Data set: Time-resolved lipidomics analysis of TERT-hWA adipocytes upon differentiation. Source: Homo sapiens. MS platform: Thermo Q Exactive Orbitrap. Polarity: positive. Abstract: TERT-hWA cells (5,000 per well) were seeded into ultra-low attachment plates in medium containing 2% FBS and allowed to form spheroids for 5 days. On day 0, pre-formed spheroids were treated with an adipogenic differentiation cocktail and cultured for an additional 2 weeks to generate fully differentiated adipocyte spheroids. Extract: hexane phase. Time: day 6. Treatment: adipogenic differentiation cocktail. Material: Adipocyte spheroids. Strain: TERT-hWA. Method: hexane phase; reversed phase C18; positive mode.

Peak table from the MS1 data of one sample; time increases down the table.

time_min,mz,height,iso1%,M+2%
7.90,873.6230,4.4e4,-,-
7.90,563.8221,3.8e4,-,-
7.90,281.2112,3.7e4,-,-
7.94,463.3195,1.4e5,-,-
7.94,943.7007,2.9e4,-,-
7.94,281.1652,2.9e4,-,-
7.99,496.3803,9.3e4,-,-
7.99,448.4367,6.4e4,-,-
7.99,468.3483,5.6e4,-,-
7.99,506.3684,5.5e4,-,-
7.99,256.1758,4.8e4,-,-
8.03,504.8596,1.2e5,-,-
8.08,513.3011,2.6e5,44,-
8.08,461.3066,1.6e5,37,-
8.08,558.3591,1.5e5,-,-
8.08,535.2830,1.2e5,-,-
8.08,322.2956,3.5e4,-,-
8.08,400.2337,3.2e4,-,-
8.08,252.1810,2.8e4,-,-
8.16,592.5522,3.8e4,-,-
8.16,282.8351,3.5e4,-,-
8.21,521.3823,2.7e5,35,-
8.21,722.4918,1.8e5,-,-
8.21,544.4582,1.8e5,40,-
8.21,571.3792,1.0e5,-,-
8.21,631.8096,3.2e4,-,-
8.21,332.2436,2.7e4,-,-
8.25,537.3565,8.5e4,-,-
8.25,252.9975,3.8e4,-,-
8.25,271.2272,3.0e4,-,-
8.30,686.1831,2.1e5,60,47
8.30,393.3396,8.5e4,-,-
8.30,405.3346,4.2e4,-,-
8.30,309.1678,2.8e4,-,-
8.34,467.3175,2.4e5,27,-
8.34,490.3934,2.3e5,31,-
8.34,654.2478,1.5e5,65,45
8.34,445.3355,5.5e4,-,-
8.34,483.2917,5.0e4,-,-
8.34,462.1474,4.7e4,-,-
8.34,371.1016,4.2e4,-,-
8.39,497.3613,1.9e5,32,-
8.39,513.3359,4.3e4,-,-
8.43,475.3792,1.6e5,37,-
8.43,585.3590,9.0e4,51,-
8.43,359.8592,3.1e4,-,-
8.43,327.3819,3.1e4,-,-
8.48,535.2830,1.1e5,-,-
8.48,317.1362,2.9e4,-,-
8.48,283.2260,2.9e4,-,-
8.48,672.5265,2.6e4,-,-
8.52,569.3636,2.6e5,-,-
8.52,592.4373,2.2e5,-,-
8.52,513.3011,1.9e5,36,-
8.52,558.3591,1.2e5,-,-
8.52,332.3316,5.4e4,-,-
8.57,569.3857,1.8e5,-,-
8.57,564.4304,1.1e5,-,-
8.57,724.5075,1.0e5,45,-
8.57,696.4753,5.5e4,-,-
8.57,701.4321,3.5e4,-,-
8.57,252.1811,2.8e4,-,-
8.57,508.8579,2.7e4,-,-
8.61,679.4497,5.5e4,-,-
8.66,461.3064,1.1e5,-,-
8.66,708.8206,5.2e4,-,-
8.66,902.7540,2.8e4,-,-
8.70,548.5261,5.4e4,-,-
8.75,722.5286,1.5e5,-,-
8.75,677.4708,1.4e5,61,-
8.75,394.4048,8.4e4,-,-
8.75,404.4105,6.3e4,-,-
8.75,294.2644,3.4e4,-,-
8.75,330.2642,2.9e4,-,-
8.75,272.9451,2.8e4,-,-
8.79,302.2330,3.1e4,-,-
8.79,326.2543,3.1e4,-,-
8.79,845.8005,2.7e4,-,-
8.79,381.3416,2.6e4,-,-
8.84,1194.8203,2.3e5,87,38
8.84,260.1860,5.5e4,-,-
8.84,317.8860,2.6e4,-,-
8.88,489.3950,3.9e4,-,-
8.88,319.2846,3.6e4,-,-
8.88,336.2385,3.2e4,-,-
8.88,271.1535,2.8e4,-,-
8.93,609.3954,1.2e5,-,-
8.93,383.3315,6.7e4,-,-
8.93,511.3770,5.2e4,-,-
8.93,481.4737,5.0e4,-,-
8.93,534.4533,4.4e4,-,-
8.93,409.2724,4.3e4,-,-
8.93,482.2882,3.1e4,-,-
8.93,255.1216,2.4e4,-,-
8.93,803.5438,2.4e4,-,-
8.97,422.3428,2.0e5,30,-
8.97,257.0999,3.4e4,-,-
8.97,365.3463,2.7e4,-,-
8.97,408.3326,2.5e4,-,-
9.02,662.4793,1.1e5,-,-
